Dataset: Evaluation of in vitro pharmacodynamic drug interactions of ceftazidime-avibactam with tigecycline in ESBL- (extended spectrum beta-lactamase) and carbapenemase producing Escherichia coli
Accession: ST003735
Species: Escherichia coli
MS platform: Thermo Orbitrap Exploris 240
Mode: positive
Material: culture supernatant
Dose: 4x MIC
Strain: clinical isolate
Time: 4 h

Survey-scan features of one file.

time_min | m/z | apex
2.47 | 187.1439 | 6.5e5
2.47 | 621.3232 | 5.7e5
2.47 | 511.3596 | 5.1e5
2.47 | 153.1021 | 4.6e5
2.49 | 246.1828 | 2.8e6
2.49 | 305.1492 | 1.3e6
2.49 | 358.2082 | 1.2e6
2.49 | 323.1386 | 8.7e5
2.49 | 576.3959 | 6.5e5
2.49 | 599.3276 | 5.0e5
2.50 | 120.0806 | 1.5e6
2.50 | 245.1352 | 6.0e5
2.50 | 83.0602 | 5.0e5
2.52 | 118.1225 | 1.3e6
2.52 | 505.2287 | 8.3e5
2.52 | 89.0418 | 7.4e5
2.55 | 70.0650 | 3.7e6
2.55 | 392.1925 | 1.5e6
2.55 | 477.2468 | 9.1e5
2.55 | 658.3993 | 6.2e5
2.55 | 641.4221 | 5.6e5
2.56 | 251.1418 | 1.8e6
2.56 | 251.1409 | 1.4e6
2.56 | 566.3652 | 8.6e5
2.56 | 580.3814 | 8.2e5
2.56 | 258.1444 | 7.7e5
2.56 | 658.4571 | 5.9e5
2.56 | 590.3541 | 5.5e5
2.56 | 231.1583 | 5.1e5
2.56 | 251.1359 | 4.6e5
2.58 | 268.1289 | 3.2e6
2.58 | 227.1389 | 2.8e6
2.58 | 558.3854 | 1.4e6
2.58 | 435.2575 | 5.5e5
2.60 | 740.4903 | 2.3e6
2.60 | 461.2729 | 1.7e6
2.60 | 366.1785 | 1.1e6
2.60 | 228.4180 | 7.1e5
2.60 | 570.3488 | 5.3e5
2.60 | 851.5583 | 5.3e5
2.61 | 574.4168 | 1.1e6
2.61 | 579.3687 | 8.2e5
2.61 | 498.3280 | 6.2e5
2.61 | 877.5738 | 5.4e5
2.63 | 287.1598 | 2.0e6
2.63 | 306.1081 | 1.1e6
2.63 | 94.0650 | 9.1e5
2.63 | 255.1699 | 8.8e5
2.63 | 715.4221 | 8.5e5
2.63 | 288.0975 | 7.6e5
2.63 | 251.2036 | 5.3e5
2.63 | 62.7879 | 4.9e5
2.63 | 273.1319 | 4.8e5
2.63 | 439.2716 | 4.6e5
2.64 | 120.0806 | 1.4e6
2.64 | 186.1023 | 4.6e5
2.66 | 578.3652 | 2.4e6
2.66 | 677.4196 | 7.1e5
2.66 | 229.1615 | 5.8e5
2.67 | 766.5058 | 2.3e6
2.67 | 328.2329 | 1.6e6
2.67 | 544.3333 | 9.0e5
2.67 | 468.2448 | 8.9e5
2.67 | 87.0996 | 7.8e5
2.67 | 385.2804 | 7.8e5
2.67 | 557.3732 | 7.4e5
2.67 | 627.3697 | 5.9e5
2.67 | 328.2396 | 4.6e5
2.69 | 70.0638 | 2.4e6
2.69 | 328.2097 | 1.6e6
2.69 | 328.2354 | 1.5e6
2.69 | 169.1334 | 1.0e6
2.69 | 109.0758 | 5.2e5
2.70 | 229.1181 | 5.8e6
2.70 | 293.1128 | 3.3e6
2.70 | 457.2286 | 2.4e6
2.70 | 183.1126 | 1.7e6
2.70 | 259.1107 | 6.2e5
2.70 | 228.4152 | 4.8e5
2.70 | 178.0860 | 4.6e5
2.72 | 120.0653 | 1.9e6
2.72 | 405.1653 | 5.3e5
2.72 | 251.0946 | 4.9e5
2.72 | 144.0653 | 4.7e5
2.73 | 329.2199 | 2.1e6
2.75 | 521.2232 | 9.4e5
2.75 | 530.3176 | 4.8e5
2.77 | 326.1705 | 1.3e6
2.77 | 166.0721 | 1.1e6
2.77 | 281.1763 | 6.2e5
2.78 | 254.1171 | 9.3e5
2.78 | 653.3854 | 5.9e5
2.78 | 687.4092 | 5.7e5
2.78 | 163.1227 | 5.7e5
2.78 | 106.0497 | 4.9e5
2.78 | 180.1493 | 4.8e5
2.80 | 369.1651 | 5.0e6
2.80 | 325.1752 | 1.4e6
2.80 | 233.1493 | 5.0e5
2.80 | 578.3173 | 4.6e5
2.80 | 81.0333 | 4.6e5
2.81 | 120.0805 | 1.7e6
2.81 | 61.0395 | 1.6e6
2.81 | 576.3130 | 4.6e5
2.83 | 360.1950 | 4.8e6
2.83 | 251.1417 | 1.4e6
2.83 | 539.3178 | 1.1e6
2.83 | 251.1430 | 1.1e6
2.83 | 280.1672 | 5.4e5
2.84 | 124.0391 | 1.4e6
2.84 | 749.4060 | 9.3e5
2.86 | 70.0649 | 3.7e6
2.86 | 559.3311 | 7.5e5
2.86 | 394.1789 | 5.0e5
2.87 | 120.0805 | 2.0e6
2.87 | 306.1080 | 1.8e6
2.87 | 288.0975 | 9.8e5
2.89 | 156.1129 | 9.8e5
2.89 | 183.1489 | 7.3e5
2.89 | 272.1389 | 5.9e5
2.89 | 225.1232 | 5.7e5
2.89 | 62.7879 | 4.8e5
2.90 | 164.0704 | 6.1e5
2.90 | 554.3174 | 4.8e5
2.92 | 558.3274 | 1.8e6
2.92 | 721.3864 | 1.8e6
2.92 | 251.1586 | 1.7e6
2.92 | 247.1186 | 1.5e6
2.94 | 120.0805 | 2.4e6
2.94 | 741.4276 | 6.7e5
2.94 | 251.1634 | 6.4e5
2.94 | 151.0863 | 6.2e5
2.94 | 251.0955 | 4.7e5
2.95 | 104.1068 | 4.6e6
2.95 | 253.1571 | 1.5e6
2.97 | 229.1605 | 1.1e6
2.97 | 251.1606 | 1.0e6
2.97 | 229.1467 | 8.7e5
2.97 | 721.4478 | 8.5e5
2.97 | 231.1770 | 8.3e5
2.97 | 165.1020 | 5.4e5
2.98 | 408.2488 | 5.8e6
2.98 | 350.2070 | 4.1e6
2.98 | 251.1431 | 9.4e5
2.98 | 701.4069 | 9.0e5
2.98 | 699.3905 | 8.1e5
2.98 | 206.1172 | 6.5e5
2.98 | 493.2263 | 6.0e5
2.98 | 719.4323 | 5.7e5
2.98 | 219.1125 | 5.1e5
3.00 | 644.3752 | 1.5e6
3.00 | 245.1281 | 8.1e5
3.00 | 209.1282 | 7.6e5
3.00 | 787.4586 | 5.1e5
3.00 | 658.3786 | 4.8e5
3.01 | 378.2131 | 1.1e6
3.01 | 735.3904 | 7.5e5
3.01 | 312.1913 | 5.8e5
3.01 | 635.4111 | 4.9e5
3.01 | 358.1426 | 4.7e5
3.03 | 120.0806 | 3.6e6
3.03 | 85.0758 | 1.3e6
3.03 | 235.1438 | 8.1e5
3.03 | 493.2921 | 7.8e5
3.03 | 362.2102 | 7.7e5
3.03 | 521.1725 | 7.3e5
3.03 | 580.3699 | 5.7e5
3.04 | 261.0900 | 3.4e6
3.04 | 285.1341 | 3.3e6
3.04 | 445.3014 | 2.0e6
3.04 | 229.1470 | 9.3e5
3.04 | 513.2674 | 8.1e5
3.04 | 416.2149 | 7.5e5
3.04 | 189.1020 | 6.1e5
3.06 | 525.2699 | 2.4e6
3.06 | 622.3799 | 1.5e6
3.06 | 607.3801 | 8.1e5
3.06 | 219.1490 | 5.1e5
3.06 | 702.4097 | 4.9e5
3.06 | 624.3961 | 4.8e5
3.06 | 266.1507 | 4.7e5
3.11 | 174.1234 | 4.8e5
3.12 | 287.1709 | 3.3e6
3.12 | 396.1947 | 1.5e6
3.12 | 556.3331 | 1.0e6
3.12 | 115.0693 | 9.6e5
3.12 | 453.2164 | 5.8e5
3.14 | 342.2130 | 9.2e5
3.14 | 286.1374 | 5.8e5
3.15 | 429.2814 | 9.6e5
3.21 | 415.2546 | 1.3e6
3.21 | 629.4217 | 8.1e5
3.21 | 542.3538 | 4.7e5
3.23 | 60.0442 | 8.7e5
3.23 | 357.1651 | 6.6e5
3.24 | 231.1621 | 1.3e6
3.24 | 229.1471 | 1.2e6
3.24 | 231.1584 | 7.6e5
3.24 | 229.1640 | 5.4e5
3.26 | 487.3118 | 1.1e6
3.28 | 586.2859 | 1.0e6
3.28 | 293.6469 | 6.6e5
3.28 | 654.3480 | 4.7e5
3.29 | 313.1542 | 8.5e5
3.29 | 641.4219 | 8.4e5
3.31 | 185.1282 | 1.2e6
3.31 | 619.3435 | 8.9e5
3.32 | 556.3694 | 2.1e6
3.32 | 305.1489 | 1.7e6
3.32 | 227.1751 | 8.4e5
3.32 | 199.1802 | 5.6e5
3.32 | 655.4378 | 5.3e5
3.34 | 249.0900 | 9.2e5
3.35 | 346.2331 | 1.4e6
3.35 | 724.3529 | 4.6e5
3.37 | 70.0649 | 3.5e6
3.37 | 186.0870 | 2.7e6
3.38 | 120.0805 | 1.4e6
3.38 | 266.0437 | 6.9e5
3.41 | 213.1595 | 2.4e6
3.41 | 643.4376 | 2.1e6
3.41 | 726.3687 | 1.0e6
3.41 | 417.2160 | 9.3e5
3.43 | 413.2753 | 2.8e6
3.43 | 545.3731 | 2.3e6
3.43 | 584.3213 | 5.5e5
3.44 | 297.1262 | 5.2e6
3.44 | 403.1494 | 2.9e6
3.44 | 231.1237 | 5.3e5
3.46 | 132.1016 | 6.0e6
3.46 | 445.3014 | 1.1e6
3.48 | 414.2789 | 6.3e5
3.49 | 231.1619 | 2.9e6
3.49 | 120.0805 | 1.3e6
3.49 | 104.1210 | 4.9e5
3.51 | 633.3118 | 6.9e5
3.51 | 619.4738 | 5.8e5
3.51 | 316.2123 | 4.7e5
3.52 | 359.1596 | 9.7e5
3.52 | 534.4214 | 8.5e5
3.52 | 259.1650 | 8.2e5
3.54 | 437.3691 | 1.8e6
3.54 | 317.2197 | 8.0e5
3.54 | 364.1861 | 7.7e5
3.54 | 542.3903 | 7.1e5
3.54 | 273.1441 | 5.4e5
3.54 | 634.3152 | 4.7e5
3.57 | 557.4011 | 1.1e6
3.57 | 460.2632 | 7.6e5
3.57 | 105.1038 | 6.8e5
3.57 | 633.4171 | 4.7e5
3.58 | 171.1489 | 4.2e6
3.58 | 550.3338 | 2.5e6
3.58 | 651.4063 | 2.3e6
3.58 | 121.0646 | 1.3e6
3.58 | 653.4195 | 9.0e5
3.58 | 245.1280 | 7.8e5
3.58 | 281.0985 | 7.7e5
3.58 | 316.2342 | 5.0e5
3.60 | 238.1375 | 1.5e6
3.60 | 578.3540 | 1.3e6
3.60 | 532.3695 | 1.3e6
3.60 | 229.0970 | 8.4e5
3.60 | 228.4182 | 7.3e5
3.61 | 459.2595 | 2.6e6
3.61 | 247.1437 | 2.1e6
3.61 | 564.3382 | 1.4e6
3.61 | 73.0839 | 7.2e5
3.61 | 570.3023 | 6.0e5
3.61 | 316.2358 | 4.6e5
3.63 | 231.1622 | 4.4e6
3.63 | 302.2070 | 1.9e6
3.63 | 482.2964 | 1.4e6
3.63 | 497.2420 | 1.1e6
3.63 | 87.0996 | 8.5e5
3.65 | 231.1759 | 5.3e6
3.65 | 231.1774 | 4.9e6
3.65 | 399.2597 | 3.9e6
3.65 | 338.2044 | 1.9e6
3.65 | 219.1489 | 1.4e6
3.65 | 354.1785 | 1.4e6
3.65 | 374.1472 | 5.5e5
3.66 | 130.0972 | 5.9e6
3.66 | 72.0793 | 2.9e6
3.66 | 566.3539 | 2.2e6
3.66 | 585.4072 | 1.0e6
3.66 | 358.1733 | 9.0e5
3.66 | 565.3414 | 5.4e5
3.68 | 270.1817 | 2.1e6
3.68 | 214.1629 | 4.7e5
3.69 | 232.1671 | 4.9e6
3.69 | 185.1646 | 3.7e6
3.69 | 577.3694 | 5.3e5
3.69 | 461.3326 | 4.7e5
3.71 | 271.1892 | 3.2e6
3.71 | 112.0867 | 2.5e6
3.71 | 231.2162 | 9.7e5
3.71 | 73.0840 | 9.0e5
3.72 | 200.1278 | 1.0e6
3.72 | 231.1463 | 5.9e5
3.72 | 522.3364 | 5.7e5
3.74 | 270.2016 | 1.7e6
3.74 | 342.2493 | 9.2e5
3.75 | 231.1788 | 4.3e6
3.75 | 87.0996 | 1.1e6
3.75 | 231.1835 | 1.0e6
3.75 | 279.1333 | 7.3e5
3.75 | 548.3645 | 6.2e5
3.75 | 231.1860 | 6.0e5
3.75 | 760.4698 | 5.9e5
3.75 | 69.0697 | 5.2e5
3.75 | 67.5484 | 4.9e5
3.77 | 461.2422 | 3.0e6
3.77 | 639.4184 | 1.1e6
3.77 | 236.1156 | 7.5e5
3.77 | 556.3328 | 5.7e5
3.78 | 231.2190 | 1.2e6
3.78 | 723.3908 | 1.2e6
3.78 | 562.3801 | 6.6e5
3.80 | 272.1994 | 8.0e5
3.80 | 231.1893 | 6.1e5
3.82 | 305.3027 | 5.8e5
3.83 | 385.2441 | 3.3e6
3.83 | 231.1232 | 8.8e5
3.83 | 221.1032 | 7.4e5
3.83 | 462.2456 | 7.0e5
3.83 | 352.1630 | 5.8e5
3.85 | 222.0952 | 5.4e5
3.86 | 493.2285 | 1.7e6
3.86 | 228.4186 | 5.0e5
3.88 | 386.2475 | 7.3e5
3.88 | 259.1285 | 7.2e5
3.88 | 196.0966 | 6.0e5
3.88 | 639.4044 | 5.4e5
3.89 | 221.0919 | 3.7e6
3.89 | 87.0996 | 1.4e6
3.89 | 627.4066 | 1.3e6
3.92 | 229.1058 | 5.8e5
3.92 | 543.3577 | 5.2e5
3.94 | 271.1762 | 1.1e6
3.95 | 270.2019 | 5.7e5
3.97 | 160.1330 | 2.6e6
3.97 | 131.1177 | 2.0e6
3.97 | 548.2837 | 1.2e6
3.97 | 249.1263 | 9.5e5
3.97 | 380.2176 | 5.3e5
3.98 | 442.2655 | 1.4e6
3.98 | 426.2018 | 1.4e6
3.98 | 555.3858 | 4.9e5
3.98 | 272.1990 | 4.8e5
4.00 | 779.5123 | 9.4e5
4.01 | 542.3539 | 1.2e6
4.01 | 84.0806 | 5.5e5
4.03 | 511.3315 | 3.7e6
4.03 | 532.3097 | 1.3e6
4.05 | 348.1949 | 9.6e5
4.06 | 576.3411 | 1.1e6
4.06 | 739.4780 | 1.1e6
4.06 | 454.2653 | 9.8e5
4.08 | 229.1465 | 4.1e6
4.08 | 84.0805 | 5.1e5
4.08 | 835.5273 | 4.8e5
4.08 | 254.1496 | 4.6e5
4.11 | 738.4744 | 2.4e6
4.11 | 512.3343 | 7.1e5
4.11 | 139.1188 | 5.7e5
4.12 | 751.5060 | 1.7e6
4.14 | 295.1760 | 2.7e6
4.14 | 339.1659 | 2.5e6
4.14 | 431.2287 | 5.8e5
4.15 | 355.1496 | 1.6e6
4.15 | 392.1926 | 6.6e5
4.15 | 84.0806 | 6.6e5
4.15 | 311.1597 | 6.5e5
4.18 | 120.0806 | 3.9e6
4.18 | 361.1947 | 1.6e6
4.18 | 554.3539 | 5.9e5
4.18 | 226.1630 | 4.9e5
4.20 | 583.2964 | 7.4e5
4.20 | 242.1778 | 7.3e5
4.20 | 429.2702 | 5.2e5
4.20 | 596.3280 | 4.6e5
4.21 | 229.2457 | 6.2e5
4.21 | 229.1306 | 6.2e5
4.21 | 547.3524 | 6.0e5
4.21 | 412.2104 | 4.9e5
4.23 | 635.4115 | 4.0e6
4.23 | 432.1891 | 1.2e6
4.23 | 229.1718 | 8.8e5
4.23 | 232.1617 | 8.0e5
4.23 | 229.1373 | 7.0e5
4.23 | 561.3000 | 6.7e5
4.25 | 229.1065 | 2.5e6
4.25 | 583.3914 | 1.5e6
4.25 | 416.2152 | 1.1e6
4.25 | 414.2343 | 5.2e5
4.25 | 285.1205 | 4.9e5
4.25 | 229.1863 | 4.6e5
4.26 | 183.1490 | 2.4e6
4.26 | 229.1341 | 1.2e6
